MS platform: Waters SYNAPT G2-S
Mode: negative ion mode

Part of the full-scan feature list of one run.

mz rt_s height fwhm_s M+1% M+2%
355.159 821 3.8e3 507 31 -
681.534 821 2.5e3 78 42 -
749.540 821 2.2e3 15 60 -
381.175 821 1.4e3 55 - -
279.234 821 1.2e3 49 - -
612.396 821 1.2e3 46 - -
712.613 821 1.0e3 18 - -
369.302 821 9.6e2 52 - -
613.398 821 9.1e2 75 - -
737.559 821 8.5e2 84 - -
519.373 821 7.9e2 43 - -
395.318 821 7.0e2 35 - -
382.180 821 6.9e2 52 - -
367.286 821 6.6e2 46 - -
505.357 821 6.6e2 35 - -
570.345 821 6.5e2 49 - -
495.444 821 6.4e2 99 - -
595.374 821 5.8e2 49 - -
727.393 821 5.8e2 46 - -
253.145 821 5.7e2 87 - -
702.583 821 5.7e2 12 - -
292.948 821 5.6e2 218 - -
481.333 821 5.1e2 49 - -
255.233 824 2.7e3 52 18 -
379.270 824 2.7e3 283 23 -
939.645 824 2.2e3 411 55 47
533.388 824 1.1e3 40 - -
686.433 824 1.1e3 64 - -
397.333 824 9.1e2 40 - -
411.386 824 8.8e2 69 - -
457.319 824 8.7e2 87 - -
409.406 824 8.7e2 40 - -
637.420 824 7.2e2 72 - -
353.143 824 5.9e2 192 - -
641.429 824 5.6e2 43 - -
537.490 824 5.5e2 87 - -
631.497 824 5.5e2 67 - -
263.132 824 5.1e2 52 - -
706.551 824 5.1e2 29 - -
545.315 824 5.1e2 55 - -
335.189 824 5.0e2 125 - -
563.506 824 5.0e2 50 - -
837.484 827 3.6e3 215 - -
281.249 827 2.8e3 52 19 -
658.402 827 1.9e3 55 60 41
627.458 827 1.1e3 40 - -
425.365 827 1.0e3 49 - -
721.565 827 8.3e2 55 53 -
381.375 827 8.2e2 78 - -
479.376 827 8.2e2 52 - -
239.129 827 7.5e2 367 - -
686.594 827 6.3e2 32 - -
527.314 827 6.2e2 58 - -
638.424 827 5.4e2 47 - -
498.308 827 5.3e2 67 - -
283.264 830 6.5e3 43 22 -
383.191 830 5.3e3 52 36 11
623.576 830 1.6e3 20 - -
242.944 830 1.5e3 219 - -
789.613 830 9.8e2 67 - -
791.492 830 8.8e2 130 - -
839.488 830 8.1e2 122 - -
274.981 830 8.0e2 116 - -
411.349 830 7.5e2 49 - -
397.370 830 7.2e2 61 - -
616.356 830 6.9e2 40 - -
489.325 830 6.9e2 64 - -
614.395 830 5.8e2 96 - -
295.182 830 5.7e2 32 - -
269.176 830 5.2e2 64 - -
683.426 833 2.3e3 69 - -
684.431 833 2.1e3 72 54 -
509.460 833 9.8e2 29 - -
367.359 833 8.0e2 78 - -
439.381 833 7.0e2 61 - -
639.484 833 6.6e2 58 - -
626.576 833 6.4e2 29 - -
523.334 833 5.6e2 40 - -
381.195 833 5.4e2 58 - -
640.426 833 5.3e2 40 - -
291.080 833 5.2e2 49 - -
723.581 836 4.8e3 20 50 17
709.565 836 4.5e3 26 43 17
772.489 836 2.5e3 81 64 35
730.443 836 2.1e3 64 59 30
639.450 836 1.8e3 55 - -
641.379 836 1.3e3 58 - -
642.383 836 8.8e2 61 64 -
727.486 836 6.4e2 64 59 -
777.549 836 6.4e2 38 - -
628.461 836 6.4e2 24 - -
777.537 836 6.1e2 35 66 -
561.491 836 5.8e2 61 - -
693.537 839 1.0e3 41 - -
638.576 839 8.8e2 14 - -
341.204 839 7.8e2 23 - -
668.521 839 7.7e2 58 - -
544.313 839 7.6e2 64 - -
749.600 839 6.3e2 43 - -
687.434 839 6.2e2 49 - -
409.312 839 6.1e2 46 - -
485.350 839 6.1e2 127 - -
471.335 839 5.8e2 61 - -
503.341 839 5.6e2 47 - -
267.233 839 5.3e2 52 - -
707.550 839 5.1e2 78 - -
726.628 844 3.8e3 17 46 -
716.599 844 2.2e3 14 55 49
1056.051 844 1.8e3 32 84 61
1055.051 844 1.6e3 29 - -
794.619 844 1.3e3 17 67 -
1103.055 844 1.2e3 23 - -
701.617 844 1.1e3 14 - -
1101.057 844 1.0e3 32 105 -
453.396 844 9.1e2 69 - -
598.509 844 6.8e2 61 - -
759.586 844 5.6e2 23 - -
197.155 844 5.5e2 102 - -
942.647 844 5.4e2 95 - -
311.224 844 5.2e2 52 - -
737.597 847 5.8e3 20 46 13
383.354 847 1.3e3 52 - -
690.584 847 1.1e3 17 - -
641.631 847 9.4e2 69 - -
768.601 847 9.1e2 17 58 -
499.366 847 6.6e2 78 - -
517.392 847 6.3e2 66 - -
789.624 850 1.5e3 20 60 -
423.422 850 1.3e3 15 27 -
763.612 850 1.2e3 15 53 -
449.438 850 8.2e2 12 - -
817.646 850 7.8e2 41 62 -
640.453 850 7.4e2 64 - -
467.412 850 7.0e2 72 - -
942.649 850 5.2e2 180 - -
637.592 853 2.4e4 15 44 12
627.563 853 6.1e3 15 38 -
1041.090 853 2.2e3 18 72 68
1013.095 853 2.0e3 15 75 85
640.593 853 1.5e3 12 - -
996.084 853 1.4e3 12 86 -
630.563 853 1.3e3 12 - -
705.579 853 1.2e3 12 - -
1159.172 853 1.2e3 29 - -
995.082 853 1.1e3 24 - -
565.522 853 1.0e3 29 - -
726.483 853 9.7e2 75 - -
654.582 853 9.6e2 15 - -
1085.135 853 9.5e2 12 85 99
653.502 853 8.9e2 55 - -
941.053 853 7.8e2 12 - -
475.454 853 7.6e2 12 - -
1177.181 853 7.4e2 12 - -
697.555 853 5.3e2 52 - -
572.434 856 2.5e3 78 48 -
667.519 856 1.4e3 66 - -
601.532 856 1.0e3 41 53 -
773.601 856 9.4e2 15 - -
501.470 856 8.6e2 18 - -
710.635 859 4.0e3 12 47 -
730.615 859 2.0e3 12 54 57
684.617 859 1.5e3 12 - -
701.609 859 1.3e3 12 58 -
674.584 859 7.6e2 23 - -
717.581 859 6.8e2 29 - -
778.627 859 5.5e2 17 - -
529.428 859 5.4e2 66 - -
740.644 862 4.1e3 15 50 -
640.627 862 2.0e3 66 - -
581.528 862 2.0e3 69 45 -
808.630 862 1.6e3 125 48 -
682.601 862 1.4e3 20 58 -
953.126 862 6.7e2 17 - -
954.125 862 6.6e2 20 - -
672.574 862 6.2e2 46 - -
652.592 862 5.6e2 23 - -
714.626 865 2.7e3 23 57 -
704.600 865 1.7e3 17 52 43
782.617 865 1.2e3 17 55 -
693.539 865 1.2e3 64 44 -
481.428 865 1.1e3 84 - -
787.611 865 5.3e2 70 - -
751.613 868 1.5e3 49 - -
788.978 868 1.3e3 183 - -
180.114 868 5.0e2 142 - -
654.607 873 1.4e3 20 37 -
401.127 873 5.3e2 139 - -
754.660 876 1.1e4 14 48 14
744.631 876 4.9e3 9 59 47
765.627 876 4.3e3 23 46 20
698.633 876 3.0e3 14 47 -
691.540 876 2.6e3 96 51 -
822.647 876 2.4e3 12 51 -
708.654 876 2.4e3 12 - -
771.650 876 1.0e3 9 - -
656.581 876 9.4e2 15 - -
688.602 876 9.3e2 21 - -
792.633 876 7.0e2 21 - -
719.571 876 7.0e2 108 - -
868.638 876 6.4e2 38 - -
1001.739 876 6.2e2 23 - -
717.605 876 5.6e2 47 - -
795.621 876 5.2e2 23 - -
645.535 876 5.1e2 84 - -
728.643 879 7.5e3 15 46 -
718.614 879 3.9e3 20 46 36
682.638 879 3.2e3 15 53 -
796.631 879 2.7e3 15 49 -
666.607 879 2.4e3 12 - -
696.617 879 1.9e3 15 48 -
705.549 879 1.4e3 52 56 -
840.571 879 1.1e3 131 - -
686.590 879 7.6e2 21 - -
650.612 879 6.8e2 12 - -
803.109 879 6.4e2 37 - -
708.616 879 5.1e2 26 - -
791.641 879 5.0e2 18 - -
395.391 882 8.3e2 166 - -
801.633 882 7.2e2 17 - -
692.622 882 5.1e2 32 - -
751.508 885 6.5e2 159 63 -
264.935 885 5.1e2 55 - -
668.622 888 4.0e3 12 44 -
477.469 888 2.3e3 12 - -
658.593 888 1.2e3 9 - -
752.616 888 8.8e2 52 - -
295.182 888 6.6e2 87 - -
712.648 891 6.5e3 17 48 -
738.665 891 6.0e3 12 45 -
768.676 891 4.5e3 12 45 16
702.617 891 2.4e3 17 - -
758.647 891 2.3e3 12 68 -
730.635 891 1.6e3 14 - -
780.641 891 1.2e3 38 - -
836.664 891 9.5e2 14 - -
704.616 891 8.5e2 26 - -
503.485 891 7.4e2 20 - -
785.667 891 6.4e2 29 - -
1015.754 891 5.6e2 24 - -
731.528 894 4.1e4 14 44 11
710.634 894 6.4e3 14 52 -
742.659 894 4.4e3 20 56 18
700.606 894 3.3e3 14 - -
680.623 894 2.4e3 14 54 -
732.631 894 2.2e3 17 52 45
664.628 894 1.9e3 11 - -
810.647 894 1.3e3 17 - -
670.598 894 7.6e2 17 - -
873.615 894 6.3e2 78 - -
733.588 894 5.5e2 107 - -
114.989 894 5.1e2 99 - -
736.650 894 5.0e2 26 - -
344.136 897 9.2e2 379 - -
841.573 897 7.4e2 131 - -
912.611 897 7.1e2 137 - -
797.602 902 8.1e2 32 - -
782.691 905 6.9e3 14 45 -
777.606 905 3.6e3 23 65 24
772.663 905 3.4e3 17 52 -
682.639 905 2.5e3 17 60 -
716.633 905 1.7e3 20 - -
850.680 905 1.4e3 9 - -
736.686 905 1.4e3 12 - -
794.661 905 1.1e3 49 - -
1094.912 905 8.2e2 12 - -
1096.921 905 7.0e2 12 - -
950.677 905 6.8e2 216 - -
1104.946 905 6.1e2 12 - -
1121.935 905 5.9e2 15 - -
1120.933 905 5.2e2 12 - -
756.675 908 9.0e3 15 51 15
694.638 908 5.7e3 12 57 -
710.669 908 4.2e3 12 46 -
724.649 908 4.2e3 15 60 -
726.664 908 3.8e3 24 47 -
824.663 908 2.8e3 15 - -
684.612 908 2.2e3 12 50 -
748.643 908 2.0e3 15 50 -
423.328 908 1.6e3 20 - -
678.642 908 1.4e3 9 - -
195.139 908 7.7e2 364 - -
755.467 908 6.0e2 93 71 -
223.029 911 2.2e3 142 - -
611.314 914 8.1e2 379 - -
808.705 914 6.9e2 35 - -
696.655 917 6.3e3 29 46 -
686.624 917 1.9e3 9 43 -
779.643 917 1.8e3 18 - -
765.582 917 1.5e3 131 40 -
796.707 917 1.4e3 23 - -
786.679 917 9.9e2 23 72 -
740.680 920 7.5e3 12 49 -
766.696 920 3.9e3 12 55 -
730.648 920 2.7e3 23 48 -
696.651 920 2.0e3 35 - -
694.673 920 1.0e3 20 - -
791.615 920 8.1e2 127 - -
809.678 920 5.6e2 29 - -
738.665 923 5.6e3 17 54 -
770.690 923 4.1e3 14 48 17
708.654 923 3.2e3 17 46 -
760.661 923 2.0e3 17 49 -
793.659 923 1.9e3 20 - -
1150.972 923 6.4e2 23 - -
763.580 926 4.5e3 119 55 -
822.722 926 7.3e2 47 - -
913.612 926 6.0e2 116 - -
780.712 931 2.2e3 17 - -
810.721 931 1.7e3 23 46 -
700.639 931 8.8e2 20 - -
792.712 931 8.5e2 32 - -
784.706 934 8.9e3 20 54 15
722.670 934 5.6e3 17 46 -
774.678 934 4.2e3 14 46 41
754.694 934 4.1e3 23 54 -
752.679 934 3.1e3 17 - -
852.695 934 1.8e3 12 59 -
785.578 934 1.3e3 9 - -
717.573 934 8.3e2 131 64 -
533.387 934 5.0e2 122 - -
836.737 937 1.2e3 18 53 -
955.660 937 1.2e3 137 - -
838.749 937 7.0e2 32 - -
313.203 937 5.2e2 87 - -
807.674 940 2.6e3 18 61 -
753.550 940 7.8e2 137 - -
823.548 940 6.3e2 174 - -
792.614 940 5.8e2 58 - -
824.550 940 5.4e2 110 - -
239.067 940 5.1e2 44 - -
768.712 943 9.7e3 12 53 -
724.685 943 5.4e3 12 55 -
794.728 943 4.1e3 15 48 -
701.648 943 2.8e3 21 37 -
758.681 943 2.7e3 18 - -
714.654 943 1.8e3 12 - -
868.599 943 5.9e2 111 - -
806.730 943 5.4e2 23 - -
766.696 946 4.2e3 15 - -
798.722 946 3.3e3 15 60 -
753.681 946 2.7e3 15 - -
736.686 946 2.4e3 12 54 -
821.691 946 2.2e3 15 64 23
727.664 946 1.7e3 15 - -
788.694 946 1.6e3 12 56 -
720.691 946 1.2e3 9 - -
836.712 946 1.2e3 26 - -
866.711 946 9.5e2 12 - -
956.659 946 7.3e2 142 61 -
216.046 946 5.2e2 20 - -
797.514 946 5.1e2 76 - -
166.099 949 9.6e2 399 - -
873.615 949 9.4e2 81 61 -
850.752 949 6.6e2 43 - -
728.666 952 1.3e3 23 - -
820.742 952 1.0e3 26 - -
808.742 952 9.9e2 17 - -
849.724 952 8.9e2 29 - -
782.727 955 5.2e3 17 54 -
738.701 955 2.9e3 17 50 -
715.663 955 2.4e3 14 - -
865.594 955 2.0e3 119 - -
780.712 955 1.7e3 17 - -
772.696 955 1.6e3 14 - -
795.598 955 1.5e3 99 - -
802.710 955 1.4e3 14 - -
850.726 955 9.1e2 29 - -
867.595 955 8.9e2 125 - -
313.167 955 7.1e2 416 - -
395.317 955 5.9e2 213 - -
812.737 959 3.0e3 17 - -
750.702 959 2.7e3 17 - -
835.706 959 1.7e3 26 - -
797.596 959 8.8e2 99 55 -
864.767 959 7.1e2 26 80 -
224.029 959 5.8e2 61 - -
91.022 959 5.6e2 55 - -
742.684 963 1.4e3 20 - -
822.759 963 1.3e3 20 - -
834.759 963 6.6e2 20 - -
344.963 963 5.2e2 26 - -
612.313 963 5.2e2 73 - -
729.679 966 1.3e4 12 48 -
805.627 966 1.1e4 93 63 29
796.744 966 8.8e3 9 57 14
755.695 966 5.3e3 15 55 -
752.718 966 4.7e3 12 52 -
786.713 966 2.6e3 12 66 -
794.728 966 2.2e3 15 - -
703.665 966 2.2e3 12 - -
759.622 966 1.8e3 102 60 45
864.736 966 1.1e3 12 - -
791.491 966 1.1e3 168 - -
283.192 966 8.7e2 347 - -
836.774 966 8.7e2 15 - -
863.738 966 7.0e2 26 - -
892.800 966 5.9e2 15 - -
781.712 969 1.5e3 15 - -
866.597 969 1.5e3 128 45 -
954.658 969 1.4e3 125 - -
